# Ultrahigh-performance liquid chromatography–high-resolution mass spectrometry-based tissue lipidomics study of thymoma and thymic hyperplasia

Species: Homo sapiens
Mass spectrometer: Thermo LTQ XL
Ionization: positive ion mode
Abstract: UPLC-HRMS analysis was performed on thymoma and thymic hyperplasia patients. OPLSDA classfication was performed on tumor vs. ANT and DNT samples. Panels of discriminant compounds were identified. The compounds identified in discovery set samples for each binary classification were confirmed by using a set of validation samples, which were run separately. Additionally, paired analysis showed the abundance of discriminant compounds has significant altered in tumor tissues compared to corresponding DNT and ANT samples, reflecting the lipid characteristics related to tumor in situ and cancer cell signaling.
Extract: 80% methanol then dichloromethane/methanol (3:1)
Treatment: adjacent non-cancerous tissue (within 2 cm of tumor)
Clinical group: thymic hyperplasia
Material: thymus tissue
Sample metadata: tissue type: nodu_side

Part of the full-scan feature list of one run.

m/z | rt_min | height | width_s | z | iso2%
384.356 | 10.17 | 1.8e4 | 24 | 1 | -
849.654 | 10.17 | 1.2e4 | 16 | 1 | -
868.526 | 10.17 | 8.6e3 | 18 | - | -
746.577 | 10.17 | 8.2e3 | 6 | - | -
595.612 | 10.17 | 7.2e3 | 15 | - | -
753.511 | 10.17 | 6.7e3 | 11 | - | -
761.607 | 10.18 | 1.2e4 | 16 | - | -
752.661 | 10.18 | 7.3e3 | 8 | - | -
774.540 | 10.20 | 2.7e4 | 15 | - | -
198.299 | 10.20 | 1.8e4 | 21 | - | -
752.487 | 10.20 | 1.3e4 | 10 | - | -
752.645 | 10.20 | 9.1e3 | 20 | - | -
752.469 | 10.20 | 9.0e3 | 14 | - | -
702.604 | 10.20 | 7.5e3 | 13 | - | -
753.503 | 10.20 | 6.8e3 | 6 | - | -
702.491 | 10.20 | 6.4e3 | 12 | - | -
338.332 | 10.21 | 1.2e4 | 9 | - | -
732.554 | 10.23 | 2.3e4 | 13 | 1 | -
790.579 | 10.24 | 1.1e4 | 25 | - | -
798.636 | 10.26 | 4.7e4 | 21 | 1 | 29
702.522 | 10.26 | 1.0e4 | 9 | - | -
218.139 | 10.26 | 9.7e3 | 5 | - | -
786.576 | 10.26 | 9.2e3 | 6 | - | -
429.368 | 10.26 | 6.2e3 | 56 | - | -
223.149 | 10.28 | 1.2e4 | 15 | - | -
800.657 | 10.28 | 8.3e3 | 10 | 1 | -
384.373 | 10.28 | 7.8e3 | 4 | - | -
116.107 | 10.28 | 7.6e3 | 7 | - | -
781.607 | 10.29 | 1.0e4 | 17 | - | -
610.523 | 10.29 | 9.9e3 | 11 | - | -
774.642 | 10.31 | 4.7e4 | 7 | 1 | 19
407.332 | 10.32 | 2.5e4 | 30 | - | -
384.337 | 10.32 | 1.7e4 | 23 | - | -
610.570 | 10.32 | 1.0e4 | 11 | - | -
384.366 | 10.32 | 8.2e3 | 51 | - | -
384.328 | 10.32 | 7.7e3 | 23 | - | -
999.838 | 10.32 | 7.6e3 | 16 | - | -
384.325 | 10.32 | 7.1e3 | 37 | - | -
200.163 | 10.34 | 1.2e4 | 6 | - | -
423.306 | 10.34 | 9.8e3 | 24 | - | -
729.581 | 10.34 | 6.4e3 | 12 | - | -
774.628 | 10.35 | 6.6e4 | 21 | - | -
752.583 | 10.35 | 2.0e4 | 10 | - | -
744.608 | 10.35 | 1.0e4 | 8 | - | -
611.560 | 10.35 | 7.8e3 | 11 | - | -
986.711 | 10.35 | 6.7e3 | 11 | - | -
720.608 | 10.37 | 7.5e3 | 9 | - | -
746.575 | 10.37 | 7.3e3 | 22 | - | -
1080.739 | 10.39 | 7.7e3 | 19 | - | -
998.834 | 10.39 | 7.6e3 | 12 | - | -
575.497 | 10.39 | 6.3e3 | 20 | - | -
610.562 | 10.40 | 1.1e4 | 17 | - | -
610.518 | 10.40 | 9.4e3 | 17 | - | -
696.577 | 10.40 | 6.9e3 | 15 | - | -
429.417 | 10.42 | 1.2e4 | 12 | - | -
1132.772 | 10.43 | 7.8e3 | 11 | 1 | -
436.341 | 10.47 | 1.4e4 | 27 | - | -
384.330 | 10.47 | 1.1e4 | 13 | - | -
804.588 | 10.47 | 8.8e3 | 22 | - | -
601.514 | 10.50 | 8.1e3 | 8 | 1 | -
429.392 | 10.50 | 7.7e3 | 27 | - | -
384.336 | 10.51 | 1.9e4 | 14 | 1 | -
774.563 | 10.51 | 1.6e4 | 15 | - | -
429.396 | 10.51 | 8.6e3 | 19 | - | -
384.360 | 10.53 | 1.6e4 | 26 | - | -
1106.754 | 10.55 | 1.6e4 | 13 | 1 | -
636.585 | 10.55 | 1.1e4 | 8 | 1 | -
807.622 | 10.55 | 7.2e3 | 18 | - | -
385.339 | 10.55 | 6.4e3 | 10 | - | -
826.676 | 10.56 | 7.3e4 | 13 | 1 | 14
638.561 | 10.56 | 5.1e4 | 13 | - | -
704.562 | 10.56 | 1.5e4 | 7 | - | -
642.514 | 10.58 | 2.7e4 | 15 | 1 | -
111.091 | 10.58 | 1.7e4 | 27 | - | -
730.588 | 10.58 | 8.5e3 | 4 | - | -
429.430 | 10.59 | 6.2e3 | 10 | - | -
848.654 | 10.61 | 1.2e4 | 16 | - | -
732.589 | 10.62 | 1.9e4 | 19 | 1 | -
780.590 | 10.62 | 1.7e4 | 13 | 1 | -
728.456 | 10.64 | 7.3e3 | 12 | - | -
728.593 | 10.66 | 4.5e4 | 10 | 1 | -
728.528 | 10.66 | 3.4e4 | 8 | 1 | -
728.616 | 10.66 | 1.9e4 | 13 | 1 | -
611.608 | 10.66 | 1.8e4 | 15 | - | -
200.159 | 10.66 | 1.4e4 | 20 | - | -
759.606 | 10.66 | 1.2e4 | 6 | - | -
588.532 | 10.66 | 1.0e4 | 12 | 1 | -
429.443 | 10.66 | 9.5e3 | 7 | - | -
729.611 | 10.66 | 8.4e3 | 8 | - | -
339.334 | 10.66 | 7.3e3 | 13 | - | -
763.637 | 10.66 | 6.6e3 | 22 | - | -
824.651 | 10.67 | 3.0e4 | 14 | 1 | -
728.502 | 10.67 | 2.3e4 | 7 | 1 | -
728.626 | 10.67 | 1.8e4 | 14 | 1 | -
812.510 | 10.67 | 9.8e3 | 11 | - | -
762.563 | 10.67 | 9.6e3 | 13 | - | -
844.525 | 10.67 | 9.6e3 | 16 | 1 | -
710.554 | 10.67 | 8.0e3 | 8 | 1 | -
750.542 | 10.69 | 4.3e4 | 16 | 1 | -
198.301 | 10.69 | 1.9e4 | 20 | - | -
728.647 | 10.69 | 1.9e4 | 7 | 1 | -
548.539 | 10.69 | 1.9e4 | 7 | 1 | -
200.157 | 10.69 | 1.5e4 | 4 | - | -
728.466 | 10.69 | 1.2e4 | 13 | 1 | -
728.482 | 10.69 | 1.2e4 | 8 | 1 | -
182.142 | 10.69 | 1.1e4 | 16 | - | -
816.532 | 10.69 | 9.0e3 | 10 | - | -
1111.899 | 10.69 | 7.4e3 | 10 | 1 | -
932.500 | 10.69 | 7.2e3 | 14 | - | -
729.472 | 10.69 | 6.4e3 | 7 | - | -
384.382 | 10.69 | 6.3e3 | 7 | - | -
762.699 | 10.69 | 6.3e3 | 5 | - | -
800.632 | 10.70 | 1.0e4 | 13 | - | -
813.513 | 10.72 | 7.9e3 | 14 | - | -
775.566 | 10.72 | 7.6e3 | 26 | - | -
763.583 | 10.72 | 6.8e3 | 20 | - | -
729.509 | 10.72 | 6.5e3 | 10 | - | -
758.606 | 10.73 | 3.8e4 | 19 | - | -
797.640 | 10.73 | 7.5e3 | 7 | - | -
728.601 | 10.75 | 2.4e4 | 6 | 1 | -
766.574 | 10.75 | 2.0e4 | 20 | 1 | -
784.583 | 10.75 | 1.3e4 | 14 | - | -
729.522 | 10.75 | 7.9e3 | 11 | - | -
728.635 | 10.77 | 1.5e4 | 8 | 1 | -
728.509 | 10.77 | 1.5e4 | 7 | - | -
761.662 | 10.77 | 1.3e4 | 5 | 1 | -
429.439 | 10.77 | 8.4e3 | 12 | - | -
762.531 | 10.77 | 8.0e3 | 12 | - | -
612.612 | 10.77 | 7.2e3 | 17 | - | -
762.553 | 10.77 | 6.9e3 | 14 | - | -
762.572 | 10.78 | 1.6e4 | 17 | 1 | -
384.336 | 10.78 | 1.5e4 | 27 | - | -
710.547 | 10.78 | 1.4e4 | 7 | - | -
764.626 | 10.78 | 9.8e3 | 6 | - | -
728.678 | 10.78 | 6.3e3 | 11 | - | -
754.565 | 10.80 | 4.7e4 | 18 | - | -
865.649 | 10.80 | 7.4e3 | 22 | - | -
781.618 | 10.81 | 9.5e3 | 9 | 1 | -
789.558 | 10.83 | 1.6e4 | 4 | - | -
338.334 | 10.83 | 9.1e3 | 22 | - | -
759.611 | 10.84 | 2.3e4 | 7 | - | -
762.631 | 10.84 | 1.7e4 | 7 | - | -
788.687 | 10.84 | 1.6e4 | 6 | - | -
759.709 | 10.84 | 7.9e3 | 16 | - | -
759.674 | 10.86 | 1.8e4 | 8 | 1 | -
662.571 | 10.86 | 1.2e4 | 19 | 1 | -
759.572 | 10.86 | 9.1e3 | 9 | - | -
812.650 | 10.87 | 1.3e4 | 6 | - | -
804.573 | 10.87 | 1.0e4 | 27 | - | -
752.540 | 10.87 | 9.8e3 | 13 | - | -
429.395 | 10.87 | 8.0e3 | 6 | - | -
788.434 | 10.87 | 6.8e3 | 11 | - | -
198.295 | 10.89 | 2.3e4 | 4 | - | -
864.646 | 10.89 | 1.3e4 | 21 | - | -
833.649 | 10.89 | 1.2e4 | 11 | - | -
918.686 | 10.89 | 9.7e3 | 17 | 1 | -
197.408 | 10.89 | 6.5e3 | 19 | - | -
200.164 | 10.90 | 1.4e4 | 8 | - | -
197.157 | 10.90 | 1.4e4 | 21 | - | -
812.631 | 10.90 | 1.4e4 | 21 | - | -
429.433 | 10.90 | 1.1e4 | 13 | - | -
759.576 | 10.90 | 7.3e3 | 12 | - | -
966.214 | 10.90 | 6.9e3 | 7 | - | -
842.589 | 10.90 | 6.4e3 | 21 | - | -
636.570 | 10.90 | 6.4e3 | 6 | - | -
881.630 | 10.92 | 7.3e3 | 8 | - | -
732.608 | 10.92 | 7.3e3 | 16 | - | -
788.648 | 10.94 | 6.2e4 | 20 | 1 | 13
788.657 | 10.94 | 5.5e4 | 8 | 1 | 15
788.559 | 10.94 | 4.7e4 | 12 | - | -
789.648 | 10.94 | 3.0e4 | 21 | 1 | -
789.584 | 10.94 | 3.0e4 | 10 | 1 | -
789.552 | 10.94 | 2.2e4 | 12 | - | -
811.638 | 10.94 | 2.2e4 | 11 | - | -
811.697 | 10.94 | 2.0e4 | 18 | - | -
811.619 | 10.94 | 1.7e4 | 15 | - | -
800.640 | 10.94 | 9.5e3 | 17 | - | -
594.572 | 10.94 | 7.6e3 | 19 | - | -
788.539 | 10.95 | 2.4e4 | 9 | - | -
788.676 | 10.95 | 2.4e4 | 17 | 1 | -
788.693 | 10.95 | 2.0e4 | 11 | 1 | -
811.711 | 10.95 | 1.7e4 | 10 | - | -
788.522 | 10.95 | 1.4e4 | 11 | 1 | -
789.574 | 10.95 | 1.4e4 | 12 | - | -
788.726 | 10.95 | 1.3e4 | 10 | 1 | -
797.603 | 10.95 | 1.1e4 | 7 | - | -
574.553 | 10.95 | 8.1e3 | 10 | - | -
788.420 | 10.95 | 6.9e3 | 8 | 3 | -
811.746 | 10.95 | 6.5e3 | 9 | - | -
788.704 | 10.97 | 1.5e4 | 16 | 1 | -
200.161 | 10.97 | 1.4e4 | 13 | - | -
792.580 | 10.97 | 7.2e3 | 7 | - | -
834.652 | 10.97 | 6.8e3 | 21 | - | -
812.598 | 10.97 | 6.6e3 | 14 | - | -
788.530 | 10.98 | 1.3e4 | 11 | 1 | -
788.736 | 10.98 | 1.3e4 | 12 | 1 | -
788.513 | 10.98 | 1.3e4 | 14 | 1 | -
788.498 | 10.98 | 1.1e4 | 21 | - | -
429.437 | 10.98 | 1.1e4 | 9 | - | -
966.226 | 10.98 | 8.0e3 | 7 | - | -
788.481 | 10.98 | 7.5e3 | 20 | - | -
788.784 | 10.98 | 6.8e3 | 10 | - | -
1171.955 | 10.98 | 6.8e3 | 16 | 1 | -
826.571 | 11.00 | 9.5e3 | 17 | - | -
788.488 | 11.00 | 9.4e3 | 16 | - | -
788.507 | 11.00 | 9.3e3 | 18 | - | -
811.727 | 11.00 | 7.2e3 | 11 | - | -
788.764 | 11.00 | 6.5e3 | 23 | - | -
196.416 | 11.00 | 6.4e3 | 18 | - | -
762.529 | 11.00 | 6.4e3 | 30 | - | -
788.668 | 11.01 | 2.3e4 | 16 | - | -
734.605 | 11.01 | 1.2e4 | 21 | - | -
637.623 | 11.01 | 1.1e4 | 19 | 1 | -
808.637 | 11.01 | 7.2e3 | 14 | - | -
745.621 | 11.01 | 6.4e3 | 10 | - | -
970.717 | 11.03 | 2.7e4 | 17 | - | -
789.591 | 11.03 | 2.1e4 | 10 | - | -
198.296 | 11.03 | 1.8e4 | 29 | - | -
789.564 | 11.03 | 1.4e4 | 25 | - | -
855.615 | 11.03 | 1.2e4 | 9 | - | -
338.333 | 11.03 | 8.9e3 | 7 | - | -
104.070 | 11.03 | 8.9e3 | 16 | - | -
786.698 | 11.03 | 8.6e3 | 7 | - | -
412.303 | 11.03 | 7.1e3 | 14 | 2 | -
614.547 | 11.03 | 7.1e3 | 20 | - | -
786.628 | 11.04 | 1.3e4 | 17 | - | -
791.580 | 11.04 | 1.0e4 | 7 | - | -
787.681 | 11.04 | 1.0e4 | 10 | - | -
972.725 | 11.04 | 8.5e3 | 11 | - | -
785.614 | 11.08 | 1.4e4 | 18 | - | -
200.163 | 11.08 | 1.2e4 | 6 | - | -
785.601 | 11.08 | 9.5e3 | 11 | - | -
338.326 | 11.08 | 8.5e3 | 9 | - | -
735.609 | 11.08 | 6.5e3 | 17 | - | -
785.627 | 11.09 | 2.2e4 | 13 | - | -
971.721 | 11.09 | 1.9e4 | 13 | - | -
716.559 | 11.09 | 1.6e4 | 17 | 1 | -
807.634 | 11.09 | 1.2e4 | 17 | - | -
618.581 | 11.09 | 7.6e3 | 19 | - | -
817.576 | 11.09 | 7.3e3 | 16 | - | -
785.685 | 11.11 | 2.3e4 | 15 | 1 | -
384.336 | 11.11 | 2.1e4 | 15 | - | -
825.664 | 11.11 | 1.5e4 | 10 | - | -
200.159 | 11.11 | 1.1e4 | 7 | - | -
664.587 | 11.17 | 2.9e4 | 24 | 1 | -
384.364 | 11.17 | 6.9e3 | 13 | - | -
785.703 | 11.19 | 1.1e4 | 19 | - | -
824.660 | 11.20 | 3.1e4 | 12 | - | -
837.682 | 11.20 | 6.9e3 | 39 | - | -
644.597 | 11.22 | 3.3e4 | 13 | 1 | 10
200.162 | 11.22 | 1.0e4 | 20 | - | -
429.443 | 11.22 | 7.5e3 | 13 | - | -
429.367 | 11.22 | 7.0e3 | 17 | - | -
611.608 | 11.22 | 6.3e3 | 12 | - | -
598.576 | 11.23 | 7.3e3 | 59 | - | -
731.607 | 11.25 | 7.4e3 | 11 | - | -
863.851 | 11.25 | 6.6e3 | 12 | - | -
840.647 | 11.28 | 7.2e3 | 32 | - | -
728.532 | 11.30 | 1.3e4 | 30 | 1 | -
763.624 | 11.30 | 7.1e3 | 17 | - | -
759.662 | 11.30 | 6.4e3 | 13 | - | -
1168.791 | 11.31 | 1.2e4 | 16 | - | -
791.579 | 11.33 | 1.1e4 | 9 | - | -
384.326 | 11.33 | 9.2e3 | 13 | - | -
760.621 | 11.33 | 9.1e3 | 29 | - | -
788.663 | 11.33 | 7.2e3 | 16 | - | -
384.372 | 11.33 | 7.0e3 | 32 | - | -
214.090 | 11.35 | 1.0e4 | 59 | - | -
1169.795 | 11.36 | 9.0e3 | 14 | 1 | -
384.366 | 11.36 | 6.5e3 | 17 | - | -
151.035 | 11.38 | 8.4e3 | 22 | - | -
200.165 | 11.39 | 9.4e3 | 5 | - | -
384.322 | 11.39 | 6.9e3 | 12 | - | -
338.335 | 11.41 | 7.0e3 | 8 | - | -
811.707 | 11.41 | 6.6e3 | 10 | 1 | -
384.336 | 11.43 | 1.7e4 | 31 | 1 | -
429.391 | 11.43 | 1.1e4 | 29 | - | -
728.535 | 11.43 | 9.6e3 | 15 | - | -
800.643 | 11.43 | 8.3e3 | 37 | - | -
856.686 | 11.48 | 6.5e3 | 10 | 1 | -
198.297 | 11.49 | 1.3e4 | 8 | - | -
429.431 | 11.51 | 6.7e3 | 10 | - | -
587.548 | 11.54 | 7.2e3 | 17 | - | -
824.649 | 11.56 | 6.5e3 | 8 | - | -
789.664 | 11.57 | 1.1e4 | 45 | - | -
652.550 | 11.57 | 6.8e3 | 19 | - | -
792.580 | 11.59 | 7.0e3 | 12 | - | -
429.418 | 11.61 | 1.3e4 | 39 | - | -
200.163 | 11.61 | 1.1e4 | 13 | - | -
785.696 | 11.64 | 7.0e3 | 14 | - | -
716.559 | 11.65 | 5.5e4 | 16 | 1 | 6
767.577 | 11.65 | 8.1e3 | 14 | - | -
756.635 | 11.67 | 3.9e4 | 14 | 1 | -
746.545 | 11.67 | 1.1e4 | 15 | - | -
338.328 | 11.69 | 9.0e3 | 17 | - | -
785.685 | 11.69 | 8.4e3 | 24 | - | -
790.580 | 11.69 | 7.9e3 | 10 | - | -
746.617 | 11.69 | 7.7e3 | 12 | 1 | -
772.585 | 11.70 | 2.5e4 | 18 | - | -
776.616 | 11.70 | 1.8e4 | 16 | 1 | 26
198.298 | 11.70 | 1.4e4 | 10 | - | -
338.332 | 11.70 | 9.8e3 | 30 | - | -
384.367 | 11.70 | 8.3e3 | 39 | - | -
200.164 | 11.72 | 1.1e4 | 22 | - | -
198.294 | 11.77 | 1.2e4 | 5 | - | -
746.547 | 11.78 | 9.8e3 | 7 | - | -
1007.741 | 11.83 | 1.6e4 | 15 | - | -
808.664 | 11.83 | 9.9e3 | 16 | - | -
605.526 | 11.83 | 9.1e3 | 23 | - | -
572.441 | 11.83 | 8.1e3 | 68 | - | -
1006.739 | 11.88 | 2.6e4 | 14 | - | -
824.662 | 11.88 | 1.0e4 | 18 | 1 | -
429.417 | 11.90 | 1.6e4 | 8 | - | -
384.336 | 11.90 | 1.4e4 | 29 | - | -
265.008 | 11.90 | 6.5e3 | 53 | - | -
824.651 | 11.93 | 1.0e4 | 24 | - | -
120.044 | 11.93 | 7.5e3 | 37 | - | -
198.299 | 11.95 | 1.3e4 | 23 | - | -
789.666 | 11.96 | 7.3e3 | 11 | - | -
171.149 | 11.98 | 7.1e4 | 87 | - | -
788.653 | 11.98 | 7.5e3 | 18 | - | -
773.587 | 12.00 | 1.2e4 | 22 | - | -
782.649 | 12.01 | 8.3e3 | 15 | 1 | -
429.377 | 12.01 | 7.8e3 | 18 | - | -
762.655 | 12.03 | 7.2e3 | 8 | - | -
125.986 | 12.05 | 2.8e4 | 124 | - | -
825.654 | 12.05 | 6.5e3 | 24 | - | -
761.653 | 12.08 | 1.1e4 | 18 | - | -
652.550 | 12.08 | 1.1e4 | 16 | 1 | -
680.581 | 12.12 | 7.3e3 | 17 | - | -
844.605 | 12.15 | 2.3e4 | 30 | - | -
746.604 | 12.17 | 5.9e4 | 21 | - | -
804.589 | 12.18 | 7.5e3 | 13 | - | -
151.035 | 12.20 | 1.1e4 | 57 | - | -
620.452 | 12.20 | 8.2e3 | 16 | 1 | -
813.684 | 12.22 | 2.9e4 | 18 | 1 | -
747.607 | 12.22 | 1.8e4 | 23 | - | -
761.219 | 12.22 | 1.0e4 | 16 | - | -
338.332 | 12.22 | 9.6e3 | 23 | - | -
845.608 | 12.23 | 1.3e4 | 25 | - | -
705.585 | 12.27 | 6.7e3 | 13 | - | -
338.328 | 12.28 | 6.5e3 | 29 | - | -
457.399 | 12.30 | 8.5e3 | 42 | - | -
200.158 | 12.30 | 7.2e3 | 10 | - | -
429.391 | 12.33 | 1.6e4 | 19 | - | -
429.418 | 12.33 | 1.6e4 | 24 | 1 | -
704.581 | 12.33 | 1.5e4 | 14 | - | -
732.613 | 12.33 | 1.1e4 | 20 | 1 | -
818.590 | 12.35 | 5.6e4 | 28 | 1 | 12
384.337 | 12.37 | 1.9e4 | 13 | 1 | -
822.634 | 12.37 | 7.2e3 | 21 | - | -
429.395 | 12.38 | 2.0e4 | 28 | - | -
431.411 | 12.42 | 3.4e4 | 138 | - | -
113.107 | 12.43 | 4.0e4 | 132 | - | -
200.158 | 12.43 | 6.4e3 | 12 | - | -
805.677 | 12.45 | 9.5e3 | 20 | - | -
157.134 | 12.45 | 7.1e3 | 40 | - | -
114.091 | 12.47 | 8.6e3 | 55 | - | -
429.420 | 12.49 | 1.7e4 | 14 | - | -
825.682 | 12.50 | 1.2e4 | 24 | 1 | -
802.630 | 12.55 | 1.5e4 | 24 | 1 | -
198.292 | 12.55 | 1.0e4 | 7 | - | -
664.622 | 12.55 | 6.7e3 | 17 | - | -
428.339 | 12.55 | 6.2e3 | 10 | - | -
332.331 | 12.57 | 1.1e4 | 164 | - | -
200.161 | 12.60 | 7.8e3 | 10 | - | -
429.377 | 12.62 | 7.7e3 | 20 | - | -
111.091 | 12.64 | 3.0e4 | 120 | - | -
829.678 | 12.65 | 7.6e3 | 24 | - | -
429.395 | 12.67 | 1.4e4 | 17 | - | -
814.644 | 12.67 | 6.6e3 | 11 | - | -
866.663 | 12.69 | 7.4e3 | 14 | 1 | -
429.380 | 12.72 | 8.2e3 | 8 | - | -
200.162 | 12.76 | 7.6e3 | 9 | - | -
225.149 | 12.76 | 7.6e3 | 22 | - | -
130.159 | 12.77 | 2.1e4 | 121 | - | -
802.677 | 12.79 | 8.0e3 | 20 | - | -
401.410 | 12.81 | 6.8e3 | 24 | - | -
690.603 | 12.82 | 4.5e4 | 14 | 1 | 10
667.526 | 12.84 | 8.0e3 | 16 | - | -
116.107 | 12.84 | 6.6e3 | 72 | - | -
824.652 | 12.86 | 1.9e4 | 26 | - | -
782.605 | 12.86 | 1.8e4 | 13 | - | -
850.667 | 12.86 | 1.3e4 | 54 | - | -
494.529 | 12.86 | 7.6e3 | 18 | - | -
429.367 | 12.87 | 6.5e3 | 13 | - | -
429.396 | 12.91 | 1.4e4 | 16 | - | -
800.652 | 12.91 | 1.2e4 | 19 | - | -
825.654 | 12.92 | 9.2e3 | 28 | - | -
783.608 | 12.92 | 8.8e3 | 17 | 1 | -
617.510 | 12.94 | 2.0e4 | 16 | 1 | -
384.338 | 12.94 | 1.9e4 | 11 | 1 | -
633.484 | 12.94 | 1.4e4 | 15 | 1 | -
520.508 | 12.94 | 9.2e3 | 14 | - | -
798.636 | 12.96 | 1.4e4 | 26 | - | -
384.330 | 12.96 | 6.9e3 | 13 | - | -
304.300 | 12.98 | 2.3e4 | 180 | - | -
104.107 | 12.98 | 2.0e4 | 72 | - | -
125.107 | 12.98 | 1.9e4 | 117 | - | -
384.371 | 12.98 | 6.4e3 | 29 | - | -
